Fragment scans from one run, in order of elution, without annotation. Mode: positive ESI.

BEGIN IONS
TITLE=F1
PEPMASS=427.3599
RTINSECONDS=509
163.0842 18
173.0630 20
189.1598 18
227.0873 21
255.1431 23
257.1374 17
272.2012 24
274.1883 17
288.2047 18
324.1499 18
341.2558 18
385.2906 18
407.3268 22
409.3581 20
411.3612 27
425.3510 21
425.3826 18
427.3635 100
END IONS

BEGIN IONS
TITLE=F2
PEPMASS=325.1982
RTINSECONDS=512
129.0769 9
279.2453 10
283.2210 14
293.2062 12
305.2676 12
323.0680 14
323.1934 6
323.3260 5
325.1956 100
END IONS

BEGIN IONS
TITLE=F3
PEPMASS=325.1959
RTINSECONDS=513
111.0668 27
143.0782 24
173.1229 37
180.1399 23
247.2529 21
265.2515 20
289.2867 28
311.1295 30
323.3252 100
END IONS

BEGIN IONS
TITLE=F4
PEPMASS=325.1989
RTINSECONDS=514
95.0742 14
149.1262 14
167.1046 13
193.0787 10
289.2773 13
307.2297 14
307.3051 19
323.1769 10
323.3284 8
325.1945 100
END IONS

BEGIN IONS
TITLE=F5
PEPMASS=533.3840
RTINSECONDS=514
107.0820 7
185.1299 7
209.0378 7
211.1653 7
223.1451 9
235.1959 9
249.0604 6
249.1792 8
251.0896 10
253.1611 8
295.2229 6
333.2988 6
367.2828 9
373.2526 8
411.3820 7
530.5259 6
531.3943 25
533.3864 100
END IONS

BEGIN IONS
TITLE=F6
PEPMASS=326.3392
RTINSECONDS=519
91.0597 7
97.1007 2
211.9863 5
279.1971 5
284.2963 4
286.2851 4
291.2253 6
307.2675 3
310.2641 7
326.3427 100
END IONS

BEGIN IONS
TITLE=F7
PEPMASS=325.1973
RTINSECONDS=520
93.0694 100
165.0855 50
195.1808 46
209.1841 34
242.2467 64
265.1855 73
307.2707 40
END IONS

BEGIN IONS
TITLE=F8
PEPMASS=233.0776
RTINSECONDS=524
160.0887 16
200.0997 20
233.0812 100
END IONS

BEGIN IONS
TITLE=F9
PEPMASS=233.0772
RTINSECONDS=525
173.1723 7
200.1436 12
206.1517 27
233.0735 100
END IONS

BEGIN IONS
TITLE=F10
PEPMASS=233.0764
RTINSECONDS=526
119.0478 14
151.0737 13
233.0747 100
END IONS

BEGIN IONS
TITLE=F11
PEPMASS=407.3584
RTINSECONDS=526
85.0663 24
91.0499 30
95.0885 37
107.0917 28
121.0957 24
125.1302 29
141.1254 22
147.1148 22
158.1049 22
161.1302 22
171.1033 26
187.1429 27
191.1696 46
203.1810 100
217.1843 24
229.1879 22
405.2232 31
405.3696 29
END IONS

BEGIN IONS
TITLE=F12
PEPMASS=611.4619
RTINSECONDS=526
95.0902 14
159.0330 14
188.1322 12
205.1936 21
293.1600 18
295.1942 12
297.2116 12
298.2270 12
339.2694 11
353.2777 18
421.4096 15
423.3133 29
423.3580 100
424.3519 30
424.3756 27
590.4717 11
609.4712 42
611.4628 22
END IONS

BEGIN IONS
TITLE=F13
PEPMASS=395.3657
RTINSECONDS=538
95.0881 9
105.0706 12
109.0954 8
111.1135 15
133.0997 12
159.1117 17
161.1352 12
173.0864 13
173.1344 17
186.1274 8
194.1536 10
241.2030 9
275.2849 9
279.1172 9
284.2155 8
299.2757 9
393.3367 10
395.3639 100
END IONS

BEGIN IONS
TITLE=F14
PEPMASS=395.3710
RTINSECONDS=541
93.0638 10
109.0983 12
133.0978 12
145.1038 18
146.1008 10
181.1132 10
185.1170 12
199.1093 10
213.1525 14
268.1599 14
268.1843 29
269.1786 12
338.1156 10
377.3289 10
393.2970 35
393.3219 45
393.3525 18
395.3667 100
END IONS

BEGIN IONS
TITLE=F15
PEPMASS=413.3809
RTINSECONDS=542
85.0983 17
95.0943 18
108.0887 25
109.1056 21
137.1287 18
160.9982 20
231.1909 18
241.1467 21
241.1904 19
256.2183 19
269.2439 22
325.0070 21
383.2280 25
395.3301 26
395.3780 21
396.2805 21
411.3718 40
413.3792 100
END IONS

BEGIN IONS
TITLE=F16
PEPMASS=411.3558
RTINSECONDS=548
97.1049 6
109.0970 8
157.1017 8
161.0913 5
171.1154 6
175.1438 6
179.1815 4
181.9695 7
191.1784 5
231.1721 4
271.1988 4
281.1197 5
297.2641 5
350.1663 6
409.2696 9
409.3474 18
409.3966 6
411.3580 100
END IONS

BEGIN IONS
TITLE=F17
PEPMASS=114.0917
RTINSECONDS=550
114.0701 44
114.0933 100
END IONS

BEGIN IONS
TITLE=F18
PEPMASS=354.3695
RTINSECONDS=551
186.1666 5
231.2042 3
270.2758 3
279.2133 4
298.2987 3
301.7973 2
352.1766 3
354.3698 100
END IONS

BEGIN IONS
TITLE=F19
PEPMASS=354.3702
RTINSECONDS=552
81.0705 6
97.0969 4
116.1069 6
207.1315 3
222.0608 4
225.1670 4
296.7316 3
354.3703 100
END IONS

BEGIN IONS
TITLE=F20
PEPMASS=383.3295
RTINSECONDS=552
175.1026 13
177.1582 10
187.1129 8
199.1506 10
247.2394 17
257.2143 9
259.2121 5
298.2647 6
302.2942 5
325.2348 13
338.3455 7
339.3441 9
340.3487 8
341.3330 7
363.1393 7
381.3176 13
381.3606 6
383.3305 100
END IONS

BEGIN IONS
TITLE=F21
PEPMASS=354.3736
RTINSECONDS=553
98.1000 26
159.1235 100
209.2057 71
213.1368 63
221.2236 69
223.0206 72
306.2614 50
335.2997 81
352.1845 19
END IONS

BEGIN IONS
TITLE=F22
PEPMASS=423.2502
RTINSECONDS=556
95.0868 21
133.0689 21
147.1223 20
163.9752 21
175.1261 31
177.1589 19
180.9879 100
185.1482 20
199.0007 25
236.9794 24
237.0480 30
293.1020 24
293.1230 26
311.1385 20
337.0999 21
368.2052 27
421.3537 31
423.2443 61
END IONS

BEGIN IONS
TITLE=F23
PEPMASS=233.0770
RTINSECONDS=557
188.0596 10
217.0799 12
233.0782 100
END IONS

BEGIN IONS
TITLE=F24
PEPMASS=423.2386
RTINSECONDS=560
104.8670 12
180.9839 100
199.0137 16
201.1585 13
205.2007 17
211.1593 20
223.1533 12
232.2217 20
237.0538 58
238.0593 19
275.2682 15
287.2367 18
293.0320 13
293.1155 14
365.1491 13
367.1833 33
408.3522 13
423.2443 61
END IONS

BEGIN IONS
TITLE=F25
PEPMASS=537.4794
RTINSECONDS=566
95.0606 7
95.0829 15
105.0692 7
107.0861 12
137.0929 6
141.0900 7
147.1214 6
197.1539 6
198.1304 9
205.1947 7
223.2376 7
262.2536 18
263.2167 10
263.2578 9
299.2797 8
518.4947 8
519.5038 13
537.4846 100
END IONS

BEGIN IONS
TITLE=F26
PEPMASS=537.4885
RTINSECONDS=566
95.0876 13
97.1046 16
127.0784 12
139.1141 13
151.1529 13
163.0515 9
165.1187 9
179.1377 24
251.2178 10
262.2479 18
282.2367 9
325.1789 12
396.0345 12
483.4484 9
518.4658 15
518.5060 24
535.4918 9
537.4844 100
END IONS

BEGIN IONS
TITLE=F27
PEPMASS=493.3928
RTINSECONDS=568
183.0964 9
207.1315 9
237.1815 15
244.7877 7
269.1388 21
291.2343 11
334.2231 6
352.1837 11
359.8030 17
364.0625 9
381.2646 27
382.2305 10
396.4580 3
415.4136 11
443.4994 12
445.2297 9
493.3863 100
END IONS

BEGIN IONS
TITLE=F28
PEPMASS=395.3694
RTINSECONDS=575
93.0372 85
112.1209 85
121.1023 68
123.0807 65
145.0966 82
155.0919 65
163.1453 86
171.1209 89
247.2297 82
262.2566 94
269.2142 66
276.2722 77
289.2403 80
295.2325 88
325.2733 69
327.3114 78
334.2882 66
377.3035 100
END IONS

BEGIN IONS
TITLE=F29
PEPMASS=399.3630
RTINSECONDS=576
109.0692 8
121.0819 8
133.1062 11
163.1024 20
163.1482 17
177.1102 8
205.1231 8
215.1777 11
227.1646 9
231.1730 9
242.1247 12
303.3211 9
330.3235 8
341.1759 9
341.3195 8
382.3516 8
397.3874 8
399.3654 100
END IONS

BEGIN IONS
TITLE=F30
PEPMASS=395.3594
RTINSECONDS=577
81.0671 22
82.9456 20
105.0699 47
161.1272 24
180.1073 25
187.1109 17
199.1391 21
233.2206 35
235.2407 22
241.1586 10
249.1774 28
261.2470 22
293.2124 18
295.2486 15
317.1425 12
377.2611 14
393.3202 24
395.3617 100
END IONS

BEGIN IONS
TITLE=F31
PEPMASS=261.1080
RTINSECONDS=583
163.1563 8
225.1302 8
261.1064 100
END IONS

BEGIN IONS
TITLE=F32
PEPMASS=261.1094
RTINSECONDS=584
100.0775 100
END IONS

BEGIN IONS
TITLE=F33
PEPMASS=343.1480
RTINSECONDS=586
105.0116 12
105.0324 5
106.0312 17
157.0390 16
163.0752 100
164.0777 48
220.0379 16
285.1280 21
341.1876 16
341.2486 24
END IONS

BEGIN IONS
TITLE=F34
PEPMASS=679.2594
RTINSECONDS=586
337.1102 25
338.1118 9
365.1364 100
366.0841 5
366.1476 17
367.1361 5
677.4896 5
END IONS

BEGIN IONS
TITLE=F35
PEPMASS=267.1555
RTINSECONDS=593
211.1272 9
267.1576 100
END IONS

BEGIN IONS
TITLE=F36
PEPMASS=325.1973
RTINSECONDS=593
78.9332 10
230.8679 20
233.8901 27
285.1823 8
285.8597 5
308.1713 17
325.1924 100
END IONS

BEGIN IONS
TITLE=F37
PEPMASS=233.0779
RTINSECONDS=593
164.1195 5
233.0764 100
END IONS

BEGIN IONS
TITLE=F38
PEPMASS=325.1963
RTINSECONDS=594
159.9698 7
231.2000 7
259.1896 7
265.2483 4
306.2821 6
323.1320 5
323.1931 9
325.2005 100
END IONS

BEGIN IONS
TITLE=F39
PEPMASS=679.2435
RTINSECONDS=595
337.1044 47
338.1043 10
365.1360 100
366.1368 18
END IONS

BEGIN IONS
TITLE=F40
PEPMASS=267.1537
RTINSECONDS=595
200.0681 16
200.8699 10
265.1165 13
267.1572 100
END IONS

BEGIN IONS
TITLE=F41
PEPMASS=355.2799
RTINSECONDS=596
218.0786 16
226.8798 13
226.9333 11
271.1743 13
294.0723 11
324.9757 8
351.1356 7
353.2594 8
355.2820 100
END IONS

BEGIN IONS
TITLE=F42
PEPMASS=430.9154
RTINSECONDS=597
90.9703 14
158.9580 24
215.0589 16
226.9018 14
226.9335 24
226.9570 100
227.9529 18
240.8661 13
243.1673 11
296.8714 11
306.9081 13
362.8445 12
363.9386 16
365.1330 26
366.1202 9
383.1330 10
395.3744 13
429.2170 16
END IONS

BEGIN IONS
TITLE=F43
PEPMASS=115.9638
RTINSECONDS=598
92.9487 24
93.9246 7
104.9523 15
107.0613 8
115.9611 100
END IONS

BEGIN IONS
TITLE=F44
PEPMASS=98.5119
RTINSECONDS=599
87.0028 100
88.9564 60
END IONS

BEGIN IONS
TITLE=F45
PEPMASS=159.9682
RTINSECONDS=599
97.9469 46
113.9641 100
115.9623 57
119.0865 15
129.9547 61
130.9552 45
131.9778 20
148.9529 56
150.9211 35
153.9553 17
END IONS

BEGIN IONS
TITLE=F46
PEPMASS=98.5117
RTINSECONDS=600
87.0025 100
89.9422 75
90.9504 51
END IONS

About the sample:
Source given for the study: environmental samples
Acquired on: maXis
Sample: setting: temperate forest facility; method: reverse phase C18, positive ESI, maXis II; treatment: cadaver decomposition; material: soil swab near human cadaver
Dataset: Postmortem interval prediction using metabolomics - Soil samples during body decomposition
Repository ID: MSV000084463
